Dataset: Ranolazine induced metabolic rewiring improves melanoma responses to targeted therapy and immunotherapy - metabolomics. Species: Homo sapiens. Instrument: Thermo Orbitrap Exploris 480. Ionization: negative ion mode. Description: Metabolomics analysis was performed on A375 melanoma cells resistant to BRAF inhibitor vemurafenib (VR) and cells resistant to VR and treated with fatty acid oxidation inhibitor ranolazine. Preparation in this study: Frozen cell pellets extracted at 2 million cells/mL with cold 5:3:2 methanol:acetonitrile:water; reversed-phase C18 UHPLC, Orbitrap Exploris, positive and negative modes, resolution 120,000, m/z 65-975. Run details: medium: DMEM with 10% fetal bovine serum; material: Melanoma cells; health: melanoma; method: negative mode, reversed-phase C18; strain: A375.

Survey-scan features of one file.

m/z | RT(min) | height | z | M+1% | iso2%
343.171 | 3.14 | 2.4e5 | - | - | -
615.360 | 3.14 | 1.3e5 | - | - | -
755.641 | 3.14 | 1.3e5 | - | - | -
797.534 | 3.14 | 1.3e5 | - | - | -
756.644 | 3.14 | 1.2e5 | - | - | -
339.207 | 3.14 | 1.1e5 | - | - | -
443.356 | 3.14 | 8.7e4 | - | - | -
538.378 | 3.14 | 7.8e4 | - | - | -
573.485 | 3.14 | 7.6e4 | - | - | -
201.906 | 3.14 | 7.4e4 | - | - | -
327.254 | 3.14 | 6.9e4 | - | - | -
838.556 | 3.14 | 6.7e4 | - | - | -
703.598 | 3.14 | 5.3e4 | - | - | -
106.041 | 3.15 | 5.3e5 | - | - | -
143.991 | 3.15 | 1.5e5 | - | - | -
160.938 | 3.15 | 7.5e4 | - | - | -
134.897 | 3.15 | 7.3e4 | - | - | -
389.330 | 3.15 | 5.4e4 | - | - | -
537.384 | 3.16 | 5.1e5 | - | - | -
429.213 | 3.16 | 3.3e5 | - | - | -
485.271 | 3.16 | 1.8e5 | - | - | -
446.170 | 3.16 | 1.2e5 | - | - | -
572.482 | 3.16 | 1.1e5 | - | - | -
487.268 | 3.16 | 1.0e5 | - | - | -
417.156 | 3.16 | 7.8e4 | - | - | -
97.328 | 3.16 | 7.3e4 | - | - | -
259.013 | 3.16 | 7.0e4 | - | - | -
362.283 | 3.16 | 6.8e4 | - | - | -
849.668 | 3.16 | 6.4e4 | - | - | -
201.113 | 3.16 | 6.4e4 | - | - | -
461.203 | 3.16 | 5.9e4 | - | - | -
451.292 | 3.16 | 5.6e4 | - | - | -
798.537 | 3.16 | 5.3e4 | - | - | -
597.350 | 3.16 | 5.3e4 | - | - | -
241.073 | 3.16 | 5.2e4 | - | - | -
277.051 | 3.16 | 2.2e5 | - | - | -
627.354 | 3.17 | 8.3e4 | - | - | -
603.310 | 3.17 | 6.1e4 | - | - | -
229.067 | 3.17 | 5.6e4 | - | - | -
118.970 | 3.18 | 8.4e4 | - | - | -
104.331 | 3.18 | 7.9e4 | - | - | -
513.365 | 3.18 | 7.5e4 | - | - | -
98.320 | 3.18 | 6.1e4 | - | - | -
420.297 | 3.19 | 1.1e5 | 1 | 40 | -
302.073 | 3.19 | 5.7e4 | - | - | -
213.186 | 3.19 | 5.2e4 | - | - | -
85.030 | 3.19 | 5.4e4 | - | - | -
134.047 | 3.19 | 5.2e4 | - | - | -
207.106 | 3.19 | 5.1e4 | - | - | -
221.121 | 3.19 | 4.1e5 | - | - | -
307.264 | 3.19 | 2.1e5 | - | - | -
126.965 | 3.19 | 8.2e4 | - | - | -
645.450 | 3.19 | 6.0e4 | - | - | -
99.009 | 3.19 | 5.6e4 | - | - | -
94.925 | 3.20 | 9.4e4 | - | - | -
143.035 | 3.20 | 5.2e4 | - | - | -
417.205 | 3.20 | 1.2e5 | - | - | -
441.250 | 3.20 | 9.3e4 | - | - | -
171.067 | 3.21 | 2.3e5 | - | - | -
157.051 | 3.21 | 1.6e5 | - | - | -
367.271 | 3.21 | 5.8e4 | - | - | -
419.202 | 3.21 | 5.6e4 | - | - | -
135.895 | 3.22 | 4.5e5 | - | - | -
132.900 | 3.22 | 2.4e5 | - | - | -
341.174 | 3.22 | 4.7e5 | - | - | -
365.219 | 3.22 | 4.4e5 | - | - | -
106.041 | 3.22 | 4.3e5 | - | - | -
704.569 | 3.22 | 2.4e5 | - | - | -
180.034 | 3.22 | 2.3e5 | - | - | -
137.892 | 3.22 | 1.6e5 | - | - | -
119.947 | 3.22 | 1.4e5 | - | - | -
146.966 | 3.22 | 1.1e5 | - | - | -
255.087 | 3.22 | 5.8e4 | - | - | -
97.328 | 3.22 | 5.6e4 | - | - | -
92.928 | 3.23 | 1.1e5 | - | - | -
126.905 | 3.23 | 5.3e4 | - | - | -
121.944 | 3.24 | 6.0e4 | - | - | -
305.197 | 3.24 | 3.0e5 | - | - | -
161.914 | 3.24 | 2.3e5 | - | - | -
103.040 | 3.24 | 5.5e4 | - | - | -
599.544 | 3.24 | 1.1e5 | - | - | -
98.320 | 3.24 | 5.8e4 | - | - | -
430.216 | 3.24 | 5.6e4 | - | - | -
157.052 | 3.25 | 7.3e5 | - | - | -
269.249 | 3.25 | 6.3e5 | - | - | -
159.067 | 3.25 | 4.8e5 | - | - | -
66.010 | 3.25 | 3.2e5 | - | - | -
69.009 | 3.25 | 1.4e5 | - | - | -
119.036 | 3.25 | 1.3e5 | - | - | -
366.222 | 3.25 | 9.0e4 | - | - | -
149.995 | 3.25 | 7.4e4 | - | - | -
240.077 | 3.25 | 5.9e4 | - | - | -
111.000 | 3.25 | 6.9e4 | - | - | -
136.863 | 3.25 | 5.2e4 | - | - | -
677.550 | 3.26 | 6.3e5 | 1 | 47 | 40
588.342 | 3.26 | 2.9e5 | - | - | -
569.329 | 3.26 | 2.2e5 | - | - | -
590.338 | 3.26 | 1.5e5 | - | - | -
654.461 | 3.26 | 1.2e5 | - | - | -
98.320 | 3.26 | 9.1e4 | - | - | -
425.185 | 3.26 | 8.4e4 | - | - | -
297.244 | 3.26 | 6.1e4 | - | - | -
93.001 | 3.26 | 5.7e4 | - | - | -
821.647 | 3.27 | 1.9e5 | - | - | -
421.149 | 3.27 | 1.1e5 | - | - | -
172.958 | 3.27 | 8.0e4 | - | - | -
273.098 | 3.27 | 5.1e4 | - | - | -
755.527 | 3.28 | 8.6e4 | 1 | 66 | -
513.356 | 3.28 | 8.0e4 | - | - | -
159.942 | 3.28 | 6.3e4 | - | - | -
433.333 | 3.28 | 9.7e4 | - | - | -
393.255 | 3.28 | 1.4e5 | - | - | -
611.330 | 3.28 | 6.5e4 | - | - | -
157.052 | 3.29 | 6.2e5 | - | - | -
341.197 | 3.29 | 1.3e5 | - | - | -
187.061 | 3.29 | 1.1e5 | - | - | -
104.582 | 3.29 | 8.8e4 | - | - | -
394.298 | 3.29 | 7.2e4 | - | - | -
160.911 | 3.29 | 6.5e4 | - | - | -
83.058 | 3.30 | 3.6e5 | - | - | -
131.990 | 3.30 | 7.1e4 | - | - | -
79.624 | 3.30 | 7.0e4 | - | - | -
641.573 | 3.31 | 6.2e5 | 1 | 36 | -
227.400 | 3.31 | 5.9e5 | - | - | -
104.331 | 3.31 | 4.5e5 | - | - | -
420.296 | 3.31 | 4.3e5 | 1 | 31 | -
533.352 | 3.31 | 3.4e5 | - | - | -
617.483 | 3.31 | 2.1e5 | 1 | 64 | -
79.513 | 3.31 | 1.6e5 | - | - | -
688.492 | 3.31 | 1.2e5 | - | - | -
100.827 | 3.31 | 1.1e5 | - | - | -
683.565 | 3.31 | 8.8e4 | - | - | -
701.540 | 3.31 | 7.0e4 | - | - | -
100.827 | 3.31 | 5.6e4 | - | - | -
765.527 | 3.31 | 4.5e5 | - | - | -
772.529 | 3.31 | 4.2e5 | - | - | -
98.320 | 3.31 | 3.3e5 | - | - | -
790.539 | 3.31 | 3.2e5 | 1 | 56 | -
714.508 | 3.31 | 3.2e5 | - | - | -
785.671 | 3.31 | 2.7e5 | 1 | 62 | -
831.694 | 3.31 | 2.4e5 | 1 | 30 | -
720.498 | 3.31 | 2.3e5 | - | - | -
738.509 | 3.31 | 2.1e5 | 1 | 49 | -
418.340 | 3.31 | 1.8e5 | - | - | -
762.508 | 3.31 | 1.8e5 | - | - | -
683.583 | 3.31 | 1.6e5 | - | - | -
873.650 | 3.31 | 1.5e5 | 1 | 84 | -
477.289 | 3.31 | 1.5e5 | 1 | 45 | -
116.926 | 3.31 | 1.3e5 | - | - | -
104.330 | 3.31 | 1.2e5 | - | - | -
98.819 | 3.31 | 1.1e5 | - | - | -
104.582 | 3.31 | 1.1e5 | - | - | -
168.034 | 3.31 | 9.1e4 | - | - | -
551.362 | 3.31 | 8.7e4 | - | - | -
788.524 | 3.31 | 8.4e4 | - | - | -
98.571 | 3.31 | 8.2e4 | - | - | -
712.492 | 3.31 | 7.7e4 | - | - | -
757.566 | 3.31 | 7.7e4 | - | - | -
227.398 | 3.32 | 4.2e5 | - | - | -
271.228 | 3.32 | 5.4e4 | - | - | -
266.151 | 3.32 | 7.0e4 | - | - | -
125.900 | 3.33 | 6.8e4 | - | - | -
112.999 | 3.33 | 5.5e4 | - | - | -
160.937 | 3.33 | 8.4e4 | - | - | -
611.330 | 3.33 | 5.0e4 | - | - | -
194.049 | 3.33 | 4.0e5 | - | - | -
455.232 | 3.33 | 3.7e5 | 1 | 29 | -
901.581 | 3.33 | 1.1e5 | - | - | -
647.306 | 3.33 | 7.8e4 | - | - | -
404.301 | 3.33 | 6.0e4 | - | - | -
83.169 | 3.34 | 4.0e5 | - | - | -
160.911 | 3.34 | 7.5e4 | - | - | -
810.528 | 3.34 | 6.2e4 | - | - | -
125.900 | 3.35 | 6.3e4 | - | - | -
136.991 | 3.35 | 5.4e4 | - | - | -
85.949 | 3.35 | 3.3e5 | - | - | -
571.325 | 3.35 | 1.4e5 | - | - | -
83.281 | 3.35 | 1.3e5 | - | - | -
86.060 | 3.35 | 1.1e5 | - | - | -
570.331 | 3.35 | 9.7e4 | - | - | -
333.280 | 3.35 | 9.4e4 | - | - | -
874.462 | 3.35 | 9.3e4 | - | - | -
186.881 | 3.35 | 9.2e4 | - | - | -
751.530 | 3.35 | 9.1e4 | - | - | -
579.358 | 3.35 | 9.0e4 | - | - | -
761.516 | 3.35 | 7.4e4 | - | - | -
342.177 | 3.35 | 6.6e4 | - | - | -
599.544 | 3.35 | 6.0e4 | - | - | -
93.001 | 3.35 | 5.2e4 | - | - | -
111.000 | 3.36 | 8.4e4 | - | - | -
298.156 | 3.36 | 8.3e4 | - | - | -
133.992 | 3.36 | 7.3e4 | - | - | -
417.156 | 3.36 | 6.1e4 | - | - | -
849.449 | 3.36 | 1.3e5 | - | - | -
756.529 | 3.36 | 6.1e4 | - | - | -
393.304 | 3.37 | 6.2e4 | - | - | -
750.527 | 3.37 | 6.3e5 | - | - | -
180.034 | 3.37 | 3.2e5 | - | - | -
248.973 | 3.37 | 2.2e5 | - | - | -
776.543 | 3.37 | 1.7e5 | - | - | -
